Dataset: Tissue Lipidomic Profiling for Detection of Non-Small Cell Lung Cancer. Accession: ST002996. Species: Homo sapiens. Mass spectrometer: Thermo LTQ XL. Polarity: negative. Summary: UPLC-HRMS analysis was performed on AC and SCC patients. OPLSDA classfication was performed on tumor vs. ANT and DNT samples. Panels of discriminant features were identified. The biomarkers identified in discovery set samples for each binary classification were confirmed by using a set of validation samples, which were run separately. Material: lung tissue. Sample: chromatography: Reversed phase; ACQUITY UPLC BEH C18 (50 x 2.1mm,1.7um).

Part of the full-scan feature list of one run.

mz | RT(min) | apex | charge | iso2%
899.6043 | 9.33 | 2.0e5 | 1 | -
793.6097 | 9.33 | 1.1e5 | - | -
208.0257 | 9.33 | 7.8e4 | - | -
171.1017 | 9.33 | 6.0e4 | - | -
192.0304 | 9.33 | 5.8e4 | - | -
912.5991 | 9.35 | 1.2e5 | - | -
782.5705 | 9.35 | 1.2e5 | - | -
271.2279 | 9.35 | 9.8e4 | - | -
821.6402 | 9.35 | 8.0e4 | - | -
129.0544 | 9.35 | 7.8e4 | - | -
158.9775 | 9.35 | 5.7e4 | - | -
801.6129 | 9.37 | 6.7e4 | - | -
139.0137 | 9.37 | 6.2e4 | - | -
179.0352 | 9.39 | 1.0e5 | - | -
730.5755 | 9.39 | 9.3e4 | - | -
211.0255 | 9.39 | 8.8e4 | - | -
666.0600 | 9.39 | 5.8e4 | - | -
873.6710 | 9.41 | 2.7e5 | 1 | 26
213.0411 | 9.41 | 6.2e4 | - | -
185.0813 | 9.41 | 6.0e4 | - | -
236.0573 | 9.41 | 5.8e4 | - | -
924.6200 | 9.43 | 1.6e5 | - | -
217.0155 | 9.43 | 1.3e5 | - | -
283.2643 | 9.43 | 8.8e4 | - | -
574.4784 | 9.43 | 7.2e4 | - | -
255.2328 | 9.43 | 7.1e4 | - | -
792.6083 | 9.45 | 5.6e5 | - | -
111.0074 | 9.45 | 5.4e5 | - | -
117.0194 | 9.45 | 9.2e4 | - | -
226.0364 | 9.45 | 7.9e4 | - | -
362.7146 | 9.45 | 7.5e4 | - | -
788.4818 | 9.45 | 6.6e4 | - | -
581.5268 | 9.45 | 6.3e4 | - | -
214.0253 | 9.45 | 6.2e4 | - | -
172.0143 | 9.45 | 5.8e4 | - | -
129.0180 | 9.47 | 6.4e5 | 1 | -
814.5981 | 9.47 | 3.6e5 | 1 | -
866.6291 | 9.47 | 2.3e5 | - | -
121.0030 | 9.47 | 1.1e5 | - | -
260.0579 | 9.47 | 7.3e4 | - | -
1131.6662 | 9.47 | 7.3e4 | - | -
289.0727 | 9.47 | 6.7e4 | - | -
855.6599 | 9.47 | 6.7e4 | - | -
194.0352 | 9.47 | 6.5e4 | - | -
163.0250 | 9.49 | 2.4e5 | - | -
144.0443 | 9.49 | 9.0e4 | - | -
1084.6573 | 9.49 | 7.9e4 | - | -
843.6261 | 9.49 | 7.7e4 | - | -
159.0189 | 9.49 | 7.2e4 | - | -
175.0251 | 9.51 | 6.8e4 | - | -
150.0297 | 9.51 | 5.9e4 | - | -
156.0303 | 9.53 | 7.4e4 | - | -
191.0454 | 9.53 | 6.2e4 | - | -
265.0734 | 9.55 | 8.9e4 | - | -
308.9841 | 9.55 | 7.8e4 | - | -
147.0294 | 9.55 | 7.3e4 | - | -
185.0348 | 9.55 | 6.9e4 | - | -
149.0232 | 9.55 | 6.9e4 | - | -
380.0883 | 9.57 | 2.1e5 | - | -
131.0352 | 9.57 | 1.4e5 | - | -
351.0741 | 9.57 | 1.4e5 | - | -
382.0881 | 9.57 | 1.0e5 | - | -
845.6102 | 9.57 | 1.0e5 | - | -
313.2386 | 9.57 | 5.8e4 | - | -
819.6260 | 9.59 | 8.9e4 | 1 | -
226.8007 | 9.60 | 1.8e5 | - | -
159.0301 | 9.60 | 1.3e5 | - | -
145.0508 | 9.60 | 1.2e5 | - | -
239.0282 | 9.60 | 8.4e4 | - | -
249.0419 | 9.60 | 6.0e4 | - | -
759.5193 | 9.60 | 5.8e4 | - | -
188.0457 | 9.60 | 5.7e4 | - | -
187.0411 | 9.60 | 5.7e4 | - | -
316.7391 | 9.62 | 2.1e5 | - | -
318.7374 | 9.62 | 9.1e4 | - | -
948.6200 | 9.62 | 7.0e4 | - | -
165.9050 | 9.62 | 6.3e4 | - | -
755.5673 | 9.62 | 6.3e4 | - | -
168.0558 | 9.62 | 6.2e4 | - | -
237.0414 | 9.62 | 6.0e4 | - | -
290.0688 | 9.64 | 2.2e5 | - | -
844.6074 | 9.64 | 1.6e5 | - | -
892.6441 | 9.64 | 1.2e5 | 1 | -
183.0666 | 9.64 | 8.2e4 | - | -
164.0343 | 9.64 | 6.7e4 | - | -
186.0664 | 9.64 | 6.6e4 | - | -
144.0555 | 9.66 | 1.7e5 | - | -
297.2434 | 9.66 | 8.1e4 | - | -
162.0662 | 9.66 | 7.1e4 | - | -
191.1069 | 9.68 | 7.2e4 | - | -
594.5466 | 9.68 | 5.7e4 | - | -
224.8030 | 9.70 | 2.8e5 | - | -
132.0555 | 9.70 | 1.4e5 | - | -
280.0925 | 9.72 | 1.1e5 | - | -
871.6564 | 9.72 | 1.0e5 | - | -
215.8371 | 9.72 | 8.6e4 | - | -
239.0572 | 9.72 | 6.2e4 | - | -
206.0465 | 9.74 | 7.7e4 | - | -
194.0351 | 9.74 | 6.1e4 | - | -
162.9814 | 9.74 | 6.0e4 | - | -
404.1046 | 9.76 | 2.2e5 | 1 | -
225.0123 | 9.76 | 8.9e4 | - | -
135.0551 | 9.76 | 7.1e4 | - | -
664.4186 | 9.76 | 5.8e4 | - | -
294.1792 | 9.76 | 5.7e4 | - | -
163.9072 | 9.78 | 1.0e5 | - | -
325.1844 | 9.78 | 8.8e4 | - | -
201.0409 | 9.78 | 5.8e4 | - | -
152.0342 | 9.78 | 5.7e4 | - | -
116.0339 | 9.80 | 9.6e4 | - | -
187.0616 | 9.80 | 7.9e4 | - | -
255.8437 | 9.80 | 7.6e4 | - | -
598.5420 | 9.82 | 1.5e5 | 1 | -
212.0459 | 9.82 | 7.4e4 | - | -
174.0663 | 9.82 | 7.2e4 | - | -
176.0456 | 9.82 | 6.5e4 | - | -
323.0791 | 9.84 | 1.3e5 | - | -
158.0812 | 9.84 | 1.0e5 | - | -
788.4826 | 9.84 | 5.7e4 | - | -
367.2643 | 9.86 | 9.9e4 | - | -
260.9832 | 9.86 | 8.3e4 | - | -
205.0513 | 9.86 | 7.0e4 | - | -
101.0230 | 9.86 | 6.0e4 | - | -
151.0389 | 9.86 | 5.8e4 | - | -
154.9975 | 9.87 | 2.1e5 | - | -
123.0074 | 9.87 | 1.1e5 | - | -
959.6414 | 9.87 | 7.7e4 | - | -
377.0857 | 9.89 | 1.9e5 | - | -
681.5128 | 9.89 | 8.3e4 | - | -
904.6222 | 9.91 | 7.5e4 | - | -
1118.6742 | 9.91 | 7.4e4 | - | -
204.9563 | 9.91 | 6.8e4 | - | -
265.0564 | 9.93 | 1.7e5 | - | -
818.6233 | 9.93 | 1.1e5 | - | -
134.8934 | 9.93 | 9.4e4 | - | -
192.0305 | 9.93 | 7.4e4 | - | -
379.0828 | 9.93 | 6.3e4 | - | -
211.0617 | 9.93 | 5.8e4 | - | -
473.2829 | 9.93 | 5.6e4 | - | -
750.6025 | 9.95 | 2.7e5 | - | -
1094.6681 | 9.95 | 2.1e5 | - | -
196.9835 | 9.95 | 9.8e4 | - | -
892.6858 | 9.95 | 8.1e4 | - | -
935.6362 | 9.95 | 6.0e4 | - | -
751.6205 | 9.97 | 1.3e5 | - | -
219.0414 | 9.97 | 1.1e5 | - | -
195.0304 | 9.97 | 8.8e4 | - | -
750.6567 | 9.97 | 6.7e4 | - | -
852.5766 | 9.99 | 9.4e4 | - | -
661.5573 | 9.99 | 6.5e4 | - | -
891.6815 | 10.01 | 1.0e5 | - | -
1095.6715 | 10.01 | 9.3e4 | - | -
928.4271 | 10.01 | 7.0e4 | - | -
281.2485 | 10.01 | 6.6e4 | - | -
269.2122 | 10.01 | 6.5e4 | - | -
865.5395 | 10.01 | 5.8e4 | - | -
325.0777 | 10.03 | 4.7e5 | - | -
1042.6466 | 10.03 | 4.2e5 | 1 | 21
818.5335 | 10.03 | 2.9e5 | 1 | -
187.6377 | 10.03 | 1.9e5 | - | -
187.8884 | 10.03 | 1.2e5 | - | -
850.4716 | 10.03 | 9.6e4 | 1 | -
303.2330 | 10.03 | 8.8e4 | - | -
1119.6787 | 10.03 | 8.7e4 | - | -
183.0750 | 10.03 | 6.4e4 | - | -
190.0250 | 10.03 | 5.9e4 | - | -
237.0414 | 10.03 | 5.9e4 | - | -
824.5808 | 10.05 | 1.3e5 | - | -
265.1478 | 10.05 | 1.2e5 | - | -
915.5957 | 10.05 | 1.2e5 | 1 | -
877.5819 | 10.05 | 9.8e4 | - | -
175.1335 | 10.05 | 8.6e4 | - | -
469.0212 | 10.05 | 6.6e4 | - | -
757.5588 | 10.05 | 6.3e4 | - | -
101.0230 | 10.05 | 5.7e4 | - | -
864.5355 | 10.07 | 1.2e5 | - | -
768.5174 | 10.07 | 1.0e5 | - | -
848.6187 | 10.07 | 7.6e4 | - | -
311.1689 | 10.07 | 7.1e4 | - | -
699.4962 | 10.07 | 6.8e4 | - | -
201.0410 | 10.09 | 7.1e4 | - | -
233.1542 | 10.09 | 6.3e4 | - | -
307.0671 | 10.11 | 1.0e5 | - | -
868.6000 | 10.11 | 9.1e4 | - | -
1124.7338 | 10.11 | 8.7e4 | - | -
803.5791 | 10.14 | 4.2e5 | - | -
141.0195 | 10.14 | 4.1e5 | - | -
139.0058 | 10.14 | 1.2e5 | - | -
309.1739 | 10.14 | 7.5e4 | - | -
113.0230 | 10.14 | 7.2e4 | - | -
290.0880 | 10.14 | 6.2e4 | - | -
849.5875 | 10.16 | 1.4e5 | - | -
751.4901 | 10.16 | 7.1e4 | - | -
573.4857 | 10.16 | 6.9e4 | - | -
149.9933 | 10.16 | 6.3e4 | - | -
798.5668 | 10.16 | 6.1e4 | - | -
796.9597 | 10.16 | 5.8e4 | - | -
692.4487 | 10.18 | 4.1e5 | 1 | -
893.6112 | 10.18 | 9.5e4 | - | -
810.6050 | 10.18 | 8.8e4 | - | -
